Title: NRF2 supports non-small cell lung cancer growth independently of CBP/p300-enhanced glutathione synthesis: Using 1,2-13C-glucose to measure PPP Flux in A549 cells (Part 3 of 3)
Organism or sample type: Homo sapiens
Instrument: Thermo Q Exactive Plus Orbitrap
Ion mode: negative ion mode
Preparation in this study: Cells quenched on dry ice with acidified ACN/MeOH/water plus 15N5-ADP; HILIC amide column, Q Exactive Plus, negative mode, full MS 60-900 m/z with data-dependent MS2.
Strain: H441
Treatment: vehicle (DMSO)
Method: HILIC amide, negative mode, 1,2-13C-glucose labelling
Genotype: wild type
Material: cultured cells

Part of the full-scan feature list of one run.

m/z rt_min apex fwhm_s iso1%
186.045 3.16 8.3e6 2 12
91.030 3.17 1.5e8 1 3
89.023 3.19 2.6e8 4 0
91.030 3.19 1.7e8 3 3
60.016 3.19 1.2e7 1 -
171.027 3.19 5.1e6 3 10
141.016 3.20 2.6e7 4 4
90.027 3.20 1.5e7 2 -
168.989 3.20 5.9e6 15 -
60.016 3.20 1.2e7 4 -
91.030 3.21 1.7e8 2 -
60.016 3.22 1.0e7 4 1
89.023 3.24 2.3e8 3 -
127.000 3.25 6.0e6 9 -
60.016 3.30 5.1e6 3 -
90.027 3.32 1.4e7 3 -
91.030 3.33 1.6e8 4 3
89.023 3.34 2.6e8 2 -
112.984 3.37 6.2e6 7 -
89.023 3.37 2.6e8 4 6
91.030 3.37 1.7e8 4 0
218.103 3.38 3.2e7 3 11
91.030 3.41 1.7e8 5 3
90.027 3.41 1.5e7 4 -
164.071 3.42 2.7e7 4 10
205.051 3.42 9.2e6 14 -
203.044 3.44 3.1e7 14 -
130.086 3.46 6.0e7 3 7
310.115 3.46 5.2e6 5 15
89.023 3.47 2.4e8 1 0
201.038 3.48 2.4e7 14 -
91.030 3.48 1.6e8 3 -
89.023 3.49 2.5e8 3 -
112.984 3.50 1.2e7 8 -
90.027 3.50 1.3e7 2 -
90.027 3.54 1.0e7 2 -
157.011 3.56 6.6e6 15 7
91.030 3.56 1.0e8 2 3
112.984 3.56 1.5e7 4 2
271.095 3.56 1.3e7 10 11
269.088 3.56 1.2e7 10 13
89.023 3.57 1.6e8 4 -
91.030 3.59 7.2e7 1 -
112.984 3.59 1.5e7 1 -
134.046 3.60 7.4e6 8 -
112.984 3.61 1.5e7 6 -
91.030 3.61 5.9e7 2 -
179.055 3.61 7.0e6 9 8
130.086 3.62 3.9e7 3 7
218.103 3.63 4.1e7 2 9
91.030 3.63 3.9e7 2 -
130.050 3.66 1.6e7 2 7
135.067 3.66 7.6e6 2 -
132.057 3.66 5.3e6 2 -
88.039 3.66 5.0e6 2 5
89.023 3.67 5.6e7 3 -
89.023 3.70 1.5e7 1 -
128.958 3.70 8.6e7 3 2
310.898 3.70 6.5e6 3 6
324.914 3.71 1.4e7 2 6
89.023 3.71 1.3e7 1 -
422.891 3.71 9.0e6 2 10
408.875 3.71 5.3e6 2 8
142.974 3.72 1.5e8 4 3
338.929 3.72 1.7e7 3 7
436.906 3.72 1.0e7 3 11
240.952 3.72 7.2e6 3 6
254.968 3.72 5.4e6 3 7
450.922 3.72 5.1e6 3 13
156.990 3.73 1.3e8 9 4
352.945 3.73 1.1e7 3 11
146.045 3.74 1.1e7 2 7
91.030 3.75 6.0e6 1 -
148.043 3.77 6.1e6 3 6
127.000 3.78 1.3e7 10 4
60.016 3.79 7.4e6 1 -
60.016 3.80 7.9e6 1 -
128.034 3.82 3.8e7 2 6
141.016 3.82 2.6e7 7 4
89.023 3.84 7.5e6 2 -
181.071 3.85 5.5e7 1 7
183.078 3.85 2.0e7 1 6
60.016 3.85 8.4e6 1 -
79.956 3.86 7.9e6 1 -
124.006 3.86 7.9e8 1 0
271.004 3.87 5.4e6 2 5
124.006 3.87 1.0e9 1 0
286.978 3.87 7.2e7 2 4
249.022 3.87 2.5e7 2 4
125.010 3.87 2.4e7 2 -
248.973 3.87 2.1e7 11 3
79.956 3.87 1.7e7 2 -
125.006 3.87 7.9e6 2 -
306.078 3.88 9.4e6 2 8
89.023 3.88 1.3e7 2 -
60.016 3.88 8.8e6 1 -
116.071 3.88 3.2e7 4 6
298.142 3.88 8.5e6 1 9
221.984 3.89 1.9e7 3 5
181.062 3.89 1.4e7 2 6
60.016 3.89 1.1e7 3 6
91.030 3.89 7.5e6 6 -
207.968 3.89 7.4e6 4 -
89.023 3.89 1.1e7 1 3
115.030 3.89 6.0e6 3 5
186.099 3.89 5.9e6 3 6
180.066 3.90 8.3e6 4 -
127.000 3.91 5.9e6 3 -
114.055 3.93 7.2e7 3 6
212.033 3.93 2.2e7 3 8
198.017 3.93 5.2e6 3 8
89.023 3.95 7.5e6 2 -
144.972 3.97 6.2e6 4 -
156.990 3.99 3.5e8 11 -
142.974 3.99 8.6e7 12 3
352.945 3.99 4.9e7 8 -
254.968 3.99 2.1e7 8 -
338.929 3.99 1.8e7 8 -
452.920 3.99 8.8e6 7 -
128.958 3.99 8.8e6 12 -
240.952 3.99 6.1e6 9 -
450.922 3.99 2.9e7 8 -
158.988 3.99 2.6e7 11 5
436.906 3.99 1.3e7 7 11
548.899 3.99 1.2e7 7 -
354.943 3.99 1.1e7 8 9
534.884 3.99 5.5e6 7 14
157.993 4.00 1.6e7 11 -
60.016 4.02 1.2e7 7 -
60.016 4.06 1.1e7 2 -
60.016 4.08 1.1e7 1 -
60.016 4.09 1.1e7 2 -
60.016 4.10 1.2e7 2 -
134.046 4.14 5.2e6 3 7
135.029 4.14 6.0e7 2 10
248.973 4.14 2.1e7 4 -
60.016 4.14 1.2e7 3 -
60.016 4.17 1.1e7 2 -
142.974 4.18 4.5e7 4 3
156.990 4.19 2.4e8 4 5
60.016 4.19 1.2e7 2 -
245.043 4.19 1.1e7 2 7
338.929 4.19 6.7e6 3 8
352.945 4.19 2.2e7 2 9
450.922 4.19 1.2e7 2 11
254.968 4.19 9.5e6 3 7
205.989 4.22 1.3e7 2 4
60.016 4.22 1.2e7 15 -
114.055 4.22 5.3e6 4 -
190.015 4.22 1.1e7 3 4
108.011 4.23 6.1e7 2 2
254.988 4.23 2.0e7 2 4
63.961 4.23 6.8e6 2 -
135.029 4.24 2.5e7 2 9
248.973 4.24 2.0e7 6 2
239.014 4.24 1.5e7 1 4
219.042 4.24 5.8e6 1 -
156.027 4.26 5.5e6 2 6
170.043 4.26 4.5e7 2 6
88.039 4.26 3.2e7 2 5
252.046 4.26 7.2e6 2 11
112.984 4.26 5.2e6 6 -
334.050 4.27 1.3e7 2 12
127.000 4.27 1.0e8 26 3
416.053 4.27 1.4e7 2 17
580.059 4.27 5.9e6 2 19
498.056 4.28 9.3e6 2 18
141.010 4.28 5.9e6 4 -
373.011 4.30 4.7e7 19 10
455.014 4.30 3.4e7 19 -
537.017 4.30 2.2e7 14 17
701.024 4.30 6.4e6 13 -
141.070 4.30 6.1e6 5 -
305.023 4.30 2.7e8 25 9
387.026 4.30 2.5e8 20 12
469.029 4.30 1.7e8 19 -
223.020 4.30 1.3e8 25 -
291.008 4.30 4.3e7 20 8
209.004 4.30 1.6e7 20 6
619.020 4.30 1.2e7 13 21
143.020 4.31 7.5e6 26 -
633.036 4.33 5.0e7 18 -
715.039 4.33 2.3e7 13 22
140.961 4.33 6.3e6 4 -
140.963 4.36 5.7e6 4 -
470.033 4.36 2.3e7 19 -
634.039 4.36 9.9e6 14 -
551.033 4.37 9.9e7 18 17
141.010 4.37 6.5e6 8 -
61.227 4.37 5.3e6 18 -
307.028 4.37 5.1e6 20 -
200.053 4.37 1.2e7 3 7
141.070 4.38 6.5e6 4 -
797.043 4.38 5.5e6 13 -
471.034 4.39 5.8e6 18 -
170.043 4.40 8.0e6 2 -
141.069 4.40 6.1e6 3 -
402.037 4.41 1.2e7 3 12
320.034 4.41 8.9e6 3 11
484.040 4.41 7.7e6 3 16
74.023 4.41 6.6e6 3 -
156.027 4.41 2.2e7 3 6
566.044 4.41 6.6e6 3 17
142.019 4.44 3.9e7 26 -
141.010 4.44 6.8e6 4 -
60.016 4.45 8.4e6 2 -
224.023 4.46 8.9e6 25 -
141.016 4.47 9.1e8 26 -
316.117 4.48 2.2e7 3 12
398.120 4.48 1.3e7 3 15
562.126 4.48 6.3e6 3 18
242.080 4.49 1.1e7 2 10
480.123 4.49 8.8e6 3 19
216.099 4.49 1.5e7 3 10
298.102 4.49 9.5e6 2 12
141.070 4.50 6.2e6 6 -
227.065 4.51 6.6e6 3 9
145.061 4.51 5.3e6 3 8
141.011 4.53 6.8e6 6 -
186.038 4.54 1.1e7 2 -
248.973 4.54 1.0e7 3 -
141.020 4.54 5.3e6 10 -
60.016 4.55 1.0e7 2 -
104.034 4.55 5.9e6 2 -
131.045 4.55 8.3e6 1 5
140.961 4.55 6.2e6 4 -
213.049 4.56 1.1e7 3 -
141.010 4.56 6.5e6 3 -
131.045 4.56 8.3e6 2 5
214.048 4.57 3.0e7 3 6
378.055 4.57 7.4e6 2 12
296.052 4.57 1.5e7 3 9
460.058 4.57 6.2e6 3 13
596.050 4.58 6.9e6 3 19
514.047 4.58 1.2e7 3 19
306.077 4.59 4.2e7 2 12
328.059 4.59 3.5e7 2 12
410.062 4.59 3.0e7 2 15
432.044 4.59 2.1e7 3 16
350.040 4.59 1.7e7 2 11
146.045 4.59 9.2e7 2 9
250.031 4.59 3.5e7 2 11
168.027 4.59 3.5e7 2 9
332.034 4.59 2.3e7 2 14
414.037 4.59 1.7e7 3 19
228.049 4.59 1.6e7 2 10
496.040 4.59 1.1e7 3 18
578.043 4.59 9.0e6 3 -
128.034 4.59 6.2e6 2 8
102.055 4.59 5.4e6 2 -
141.010 4.60 5.8e6 3 -
141.070 4.60 5.4e6 6 -
179.055 4.63 2.8e8 3 7
239.077 4.63 2.0e8 3 10
225.061 4.63 1.9e7 3 8
161.045 4.63 1.0e7 3 8
141.010 4.64 6.5e6 6 -
633.036 4.65 3.4e7 4 20
715.039 4.65 1.5e7 4 22
60.016 4.65 7.5e6 1 -
619.020 4.65 6.4e6 4 19
141.070 4.65 6.0e6 3 -
141.022 4.66 6.7e6 26 -
371.053 4.67 2.0e7 1 11
453.056 4.67 1.1e7 1 15
535.059 4.67 7.4e6 1 15
364.961 4.67 2.0e7 1 6
289.049 4.67 1.9e7 1 9
446.964 4.67 1.1e7 1 9
207.046 4.67 1.0e7 2 6
528.967 4.67 5.9e6 1 -
96.968 4.67 1.2e8 1 -
125.042 4.67 3.7e7 2 4
282.958 4.67 3.3e7 1 6
260.976 4.67 2.4e7 1 6
266.984 4.67 8.3e6 1 -
424.899 4.67 6.6e6 1 -
348.987 4.67 5.3e6 1 -
178.972 4.68 7.8e7 2 3
78.958 4.68 6.5e7 1 -
132.029 4.68 1.4e7 2 5
342.896 4.68 1.1e7 1 -
260.892 4.68 7.1e6 1 -
462.855 4.68 6.5e6 1 -
298.932 4.68 1.6e7 2 -
162.998 4.68 1.1e7 2 -
320.914 4.68 1.1e7 2 -
456.846 4.68 1.1e7 1 -
358.869 4.68 7.8e6 1 -
164.956 4.68 7.6e6 2 -
440.873 4.68 6.3e6 1 -
238.910 4.68 6.3e6 1 -
478.828 4.68 5.1e6 1 -
336.887 4.69 2.2e7 2 -
216.928 4.69 6.6e7 2 -
198.917 4.69 2.3e7 2 -
434.864 4.69 1.5e7 2 -
200.954 4.69 1.0e7 2 -
182.943 4.69 8.3e6 2 -
418.891 4.69 6.1e6 2 -
314.906 4.70 5.3e7 2 -
412.882 4.70 2.1e7 2 -
532.841 4.70 6.4e6 2 -
78.958 4.70 1.9e8 1 -
96.968 4.70 7.1e8 3 0
194.946 4.70 3.5e8 3 0
176.935 4.70 2.6e8 3 0
292.924 4.70 2.6e7 3 -
158.924 4.70 8.8e6 3 -
78.958 4.71 2.0e8 3 -
414.846 4.72 1.0e7 3 6
60.016 4.73 1.3e7 5 2
170.997 4.73 1.0e7 3 4
168.990 4.73 1.8e7 3 6
209.009 4.75 8.6e6 1 10
196.894 4.75 5.6e6 3 -
78.958 4.76 8.1e7 3 -
96.968 4.77 1.8e8 3 -
402.995 4.77 1.1e7 2 24
60.016 4.77 1.1e7 1 -
302.534 4.78 1.2e7 2 33
606.075 4.78 9.7e7 2 33
608.081 4.78 4.3e7 2 51
610.088 4.78 2.2e7 2 51
612.095 4.78 8.5e6 2 39
67.343 4.78 5.2e6 2 -
174.946 4.79 9.6e6 5 -
540.054 4.80 6.7e6 2 -
300.049 4.80 7.2e6 2 11
133.013 4.81 1.4e8 6 9
115.003 4.81 9.9e6 6 9
96.968 4.81 7.6e7 4 -
317.099 4.81 5.1e6 2 14
88.987 4.83 2.0e7 2 -
112.936 4.83 1.4e7 2 -
154.974 4.85 6.0e6 3 6
248.973 4.86 1.8e7 221 -
333.059 4.86 1.3e7 2 11
184.985 4.86 5.4e6 3 6
88.987 4.87 2.5e7 2 -
96.959 4.87 6.9e6 2 -
88.987 4.88 3.1e7 4 -
166.974 4.88 1.1e7 3 6
168.981 4.88 8.3e6 3 3
264.943 4.88 1.5e7 3 6
266.949 4.88 1.2e7 3 -
176.926 4.88 7.0e6 3 -
78.958 4.89 1.7e7 3 -
96.959 4.90 3.8e8 2 0
194.927 4.90 1.3e8 2 0
567.055 4.90 1.0e7 3 -
568.058 4.90 6.7e6 3 -
569.061 4.90 5.4e6 3 -
60.016 4.92 1.3e7 6 -
88.987 4.93 3.1e7 1 -
168.042 4.94 7.1e6 3 4
88.987 4.95 3.3e7 3 -
154.027 4.95 1.1e7 3 3
134.017 4.95 5.9e6 7 -
60.016 4.96 1.3e7 3 1
88.987 4.98 2.9e7 2 -
78.958 4.98 8.6e6 2 -
140.011 4.99 1.0e7 3 2
78.958 5.01 8.6e6 4 -
265.043 5.02 6.4e7 3 0
239.982 5.02 1.4e7 2 5
60.016 5.02 1.2e7 4 1
167.996 5.02 7.0e6 2 -
531.093 5.02 5.5e6 2 2
154.965 5.03 5.3e6 2 -
198.955 5.03 9.0e6 2 3
60.016 5.06 1.1e7 1 2
115.003 5.08 1.4e7 5 -
60.016 5.08 1.3e7 3 2
133.013 5.08 1.9e8 5 8
168.042 5.08 1.5e8 4 4
89.023 5.08 5.4e6 3 7
242.080 5.09 1.8e8 4 8
228.064 5.09 2.4e7 4 7
78.958 5.09 1.7e7 2 -
425.146 5.09 1.2e7 3 15
608.213 5.09 6.4e6 3 22
280.036 5.09 5.7e6 5 5
60.016 5.11 1.1e7 1 -
88.987 5.12 2.2e7 2 -
88.987 5.13 2.8e7 2 -
88.987 5.15 2.8e7 5 -
60.016 5.15 1.3e7 3 -
174.988 5.16 6.1e6 2 6
60.016 5.20 1.2e7 2 -
78.958 5.20 6.6e6 2 -
60.016 5.21 1.2e7 2 -
60.016 5.22 1.1e7 1 -
88.987 5.23 1.8e7 2 -
305.069 5.24 3.8e7 2 28
611.145 5.24 1.3e7 2 27
88.987 5.27 2.0e7 5 -
88.987 5.30 1.9e7 2 -
60.016 5.30 1.3e7 1 -
60.016 5.32 1.2e7 2 1
